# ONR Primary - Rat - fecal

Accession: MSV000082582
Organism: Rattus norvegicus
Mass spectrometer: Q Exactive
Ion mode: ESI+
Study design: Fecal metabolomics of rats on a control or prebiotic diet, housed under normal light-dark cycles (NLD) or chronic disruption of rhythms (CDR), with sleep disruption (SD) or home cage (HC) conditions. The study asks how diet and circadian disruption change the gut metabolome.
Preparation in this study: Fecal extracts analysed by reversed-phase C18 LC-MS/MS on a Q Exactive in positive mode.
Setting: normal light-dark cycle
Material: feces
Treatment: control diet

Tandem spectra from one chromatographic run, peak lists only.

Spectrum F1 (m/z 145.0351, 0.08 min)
vs (above 60% of base peak): 122.019
s (25-60%): 84.960; 121.966
m (5-25%): 97.008; 102.971

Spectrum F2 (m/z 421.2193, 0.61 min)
vs (above 60% of base peak): 421.219
m (5-25%): 86.097; 129.103; 140.979; 183.907; 268.035; 292.892

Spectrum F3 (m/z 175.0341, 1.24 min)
vs (above 60% of base peak): 146.060
m (5-25%): 147.063; 151.937; 156.102; 175.035

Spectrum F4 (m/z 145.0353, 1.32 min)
vs (above 60% of base peak): 84.960; 122.019
m (5-25%): 72.081; 97.008; 102.970; 121.966

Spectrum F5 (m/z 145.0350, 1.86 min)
vs (above 60% of base peak): 84.960; 122.019
m (5-25%): 72.081; 97.008; 102.971; 121.966

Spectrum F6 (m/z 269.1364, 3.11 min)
vs (above 60% of base peak): 269.135
m (5-25%): 81.070; 86.077; 119.085; 182.148; 185.872; 209.116; 209.759; 241.021; 252.161
w (below 5%): 86.071

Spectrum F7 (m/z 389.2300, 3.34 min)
vs (above 60% of base peak): 389.234
m (5-25%): 66.001; 70.021; 88.919; 95.086; 109.101; 134.097; 192.907; 353.247; 371.260

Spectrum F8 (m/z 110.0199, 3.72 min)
vs (above 60% of base peak): 87.004
m (5-25%): 67.055; 77.999; 96.009
w (below 5%): 81.070; 88.004

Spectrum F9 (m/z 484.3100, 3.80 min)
vs (above 60% of base peak): 443.240
m (5-25%): 107.086; 241.118; 335.236; 353.249; 359.163; 371.260; 395.298; 444.246
w (below 5%): 95.085

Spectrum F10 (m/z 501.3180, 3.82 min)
vs (above 60% of base peak): 501.325
m (5-25%): 180.102
w (below 5%): 63.006; 72.094; 75.964; 80.008; 345.146; 443.238

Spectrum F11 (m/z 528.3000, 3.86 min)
vs (above 60% of base peak): 124.043
s (25-60%): 333.222; 351.234
m (5-25%): 59.986; 172.864; 199.150; 206.085; 293.190; 309.226; 474.272; 492.279

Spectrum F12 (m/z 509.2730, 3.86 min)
vs (above 60% of base peak): 180.102
s (25-60%): 144.081
m (5-25%): 168.102; 181.106; 217.097; 293.186
w (below 5%): 305.184

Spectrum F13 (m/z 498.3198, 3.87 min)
vs (above 60% of base peak): 108.048
s (25-60%): 75.027; 416.316; 434.326
m (5-25%): 92.053; 98.060; 134.119; 174.095; 269.315; 337.251; 380.296; 398.307; 444.293; 462.307; 480.317

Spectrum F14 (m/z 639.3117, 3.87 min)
vs (above 60% of base peak): 212.066; 224.066; 345.155
s (25-60%): 389.145; 514.230
m (5-25%): 346.158; 470.236; 639.311
w (below 5%): 515.237

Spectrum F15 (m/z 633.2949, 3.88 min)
vs (above 60% of base peak): 383.128
s (25-60%): 401.139; 508.213
m (5-25%): 140.068; 509.217; 633.298
w (below 5%): 134.096; 197.192; 237.846; 254.071

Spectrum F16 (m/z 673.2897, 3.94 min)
vs (above 60% of base peak): 180.102
s (25-60%): 383.129
m (5-25%): 303.171; 343.166; 344.175; 390.160
w (below 5%): 593.678

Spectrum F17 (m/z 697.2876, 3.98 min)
vs (above 60% of base peak): 405.109
m (5-25%): 134.096; 166.086; 180.102; 228.031; 375.097; 393.109
w (below 5%): 361.122

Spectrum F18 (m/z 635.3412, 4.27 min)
vs (above 60% of base peak): 331.163
s (25-60%): 202.084
m (5-25%): 140.068; 148.073; 204.063; 206.079; 327.169; 332.167

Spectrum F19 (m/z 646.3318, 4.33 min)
vs (above 60% of base peak): 148.076; 180.102
m (5-25%): 126.091; 149.079; 166.087; 182.118; 208.098
w (below 5%): 140.068; 162.091; 181.105; 461.228

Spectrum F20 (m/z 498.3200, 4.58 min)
vs (above 60% of base peak): 75.027; 124.043
m (5-25%): 92.053; 317.227; 335.237; 426.281; 444.292; 462.304
w (below 5%): 211.147; 498.326

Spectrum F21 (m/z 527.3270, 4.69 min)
vs (above 60% of base peak): 342.218
s (25-60%): 384.229; 527.332
m (5-25%): 75.027; 328.203; 343.221; 388.223; 402.241; 463.237; 481.247
w (below 5%): 342.256; 467.299

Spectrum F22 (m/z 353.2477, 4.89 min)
vs (above 60% of base peak): 353.245
s (25-60%): 335.238
m (5-25%): 81.070; 93.070; 95.086; 105.070; 107.086; 119.086; 121.102; 123.081; 131.085; 133.102; 135.118; 143.085; 145.101; 147.117; 157.101; 159.117; 169.102; 171.117; 173.132; 183.118; 185.132; 197.132; 211.148; 225.165; 317.225; 336.242

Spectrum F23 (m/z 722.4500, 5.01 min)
vs (above 60% of base peak): 180.102
s (25-60%): 305.186; 430.269
m (5-25%): 51.931; 74.056; 79.882; 121.916; 168.102; 288.161; 302.839; 342.287; 451.386

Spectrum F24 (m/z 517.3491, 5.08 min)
vs (above 60% of base peak): 431.248; 449.257; 517.354
s (25-60%): 413.238; 495.266
m (5-25%): 64.023; 179.919; 447.154; 475.336; 477.255

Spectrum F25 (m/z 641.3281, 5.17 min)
vs (above 60% of base peak): 224.066
s (25-60%): 212.066; 337.150
m (5-25%): 225.069; 315.168; 338.154; 349.150

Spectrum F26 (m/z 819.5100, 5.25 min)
vs (above 60% of base peak): 447.242
s (25-60%): 429.231
m (5-25%): 448.246

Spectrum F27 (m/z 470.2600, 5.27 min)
vs (above 60% of base peak): 447.242
s (25-60%): 429.231
m (5-25%): 430.235; 448.246
w (below 5%): 180.102

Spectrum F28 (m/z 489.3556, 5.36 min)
vs (above 60% of base peak): 489.362
m (5-25%): 75.027
w (below 5%): 51.992; 97.042; 119.085; 127.111; 243.000

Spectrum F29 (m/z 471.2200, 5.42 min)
vs (above 60% of base peak): 80.948; 435.248
m (5-25%): 413.267; 436.251; 447.242
w (below 5%): 448.247; 471.224

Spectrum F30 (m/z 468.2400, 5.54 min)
vs (above 60% of base peak): 445.227
s (25-60%): 80.948; 427.216
m (5-25%): 109.101; 428.221; 433.232; 446.228
w (below 5%): 184.072; 411.256

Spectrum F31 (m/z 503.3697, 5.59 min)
vs (above 60% of base peak): 503.372
m (5-25%): 435.249
w (below 5%): 50.996; 75.894; 143.108; 270.156; 318.155; 384.287; 436.252

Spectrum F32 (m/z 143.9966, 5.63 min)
vs (above 60% of base peak): 79.018; 84.960; 121.966
s (25-60%): 88.023; 122.019
m (5-25%): 56.965; 60.958; 62.929; 70.013; 102.970; 103.956; 120.023
w (below 5%): 120.980

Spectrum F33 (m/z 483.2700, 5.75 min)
vs (above 60% of base peak): 437.263
m (5-25%): 53.938; 109.055; 154.008; 157.101; 438.266; 479.573

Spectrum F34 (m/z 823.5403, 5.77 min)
vs (above 60% of base peak): 449.257
s (25-60%): 413.237; 431.247
m (5-25%): 91.103; 135.955; 429.232; 429.712; 447.240; 448.247; 450.261; 457.487; 467.266; 637.551; 689.528

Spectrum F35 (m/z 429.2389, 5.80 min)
vs (above 60% of base peak): 429.237
m (5-25%): 81.070; 151.075
w (below 5%): 56.057; 95.086; 107.085; 109.100; 149.097; 150.100; 317.823

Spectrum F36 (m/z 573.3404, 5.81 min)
vs (above 60% of base peak): 202.084
s (25-60%): 315.167; 327.169
m (5-25%): 146.058; 148.073; 316.171; 573.340

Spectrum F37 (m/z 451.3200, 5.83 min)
vs (above 60% of base peak): 61.040
s (25-60%): 355.264
m (5-25%): 121.101; 337.253; 356.268; 446.448
w (below 5%): 81.071

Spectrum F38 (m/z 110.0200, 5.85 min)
vs (above 60% of base peak): 87.004
m (5-25%): 77.999; 88.004; 96.009; 97.010
w (below 5%): 67.055

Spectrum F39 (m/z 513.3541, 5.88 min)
vs (above 60% of base peak): 513.359
m (5-25%): 89.982; 176.108; 216.976; 361.236; 424.726; 482.930

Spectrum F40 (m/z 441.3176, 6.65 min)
vs (above 60% of base peak): 441.320
s (25-60%): 115.037
m (5-25%): 149.096
w (below 5%): 53.067; 71.086; 90.977; 91.910; 91.915; 220.917; 253.302; 283.726; 307.683; 346.219

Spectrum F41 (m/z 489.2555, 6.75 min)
vs (above 60% of base peak): 421.269
s (25-60%): 90.977
m (5-25%): 82.945; 422.273; 489.255

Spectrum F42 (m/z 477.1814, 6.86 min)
vs (above 60% of base peak): 341.207
m (5-25%): 80.948; 137.025; 342.212; 437.302
w (below 5%): 66.983; 109.102; 146.859

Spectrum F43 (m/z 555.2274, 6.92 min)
vs (above 60% of base peak): 419.253
m (5-25%): 65.055; 86.026; 90.977; 208.951; 284.946; 302.671; 420.259; 487.243

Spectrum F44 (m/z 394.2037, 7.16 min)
vs (above 60% of base peak): 371.188
s (25-60%): 353.178
m (5-25%): 351.162; 369.172; 372.191

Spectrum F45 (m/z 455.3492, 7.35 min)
vs (above 60% of base peak): 455.349
m (5-25%): 355.261
w (below 5%): 108.876; 140.904

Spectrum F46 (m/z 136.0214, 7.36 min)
vs (above 60% of base peak): 136.022
m (5-25%): 70.942
w (below 5%): 59.939; 79.932; 91.054; 93.070; 94.065; 107.086; 111.968

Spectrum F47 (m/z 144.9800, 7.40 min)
vs (above 60% of base peak): 121.966
m (5-25%): 62.929; 103.956; 144.982

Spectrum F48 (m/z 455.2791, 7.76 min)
vs (above 60% of base peak): 197.081
s (25-60%): 141.073
m (5-25%): 57.071
w (below 5%): 60.005

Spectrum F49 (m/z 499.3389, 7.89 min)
vs (above 60% of base peak): 499.339
m (5-25%): 90.977; 158.964; 226.951
w (below 5%): 205.081; 428.356

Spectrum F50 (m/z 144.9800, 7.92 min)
vs (above 60% of base peak): 121.966
m (5-25%): 62.929; 103.956; 144.982

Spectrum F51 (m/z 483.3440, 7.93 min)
vs (above 60% of base peak): 483.338
s (25-60%): 383.292
m (5-25%): 64.978; 90.977; 243.046; 290.793; 341.381; 368.780; 384.298; 448.740
w (below 5%): 50.002; 59.008
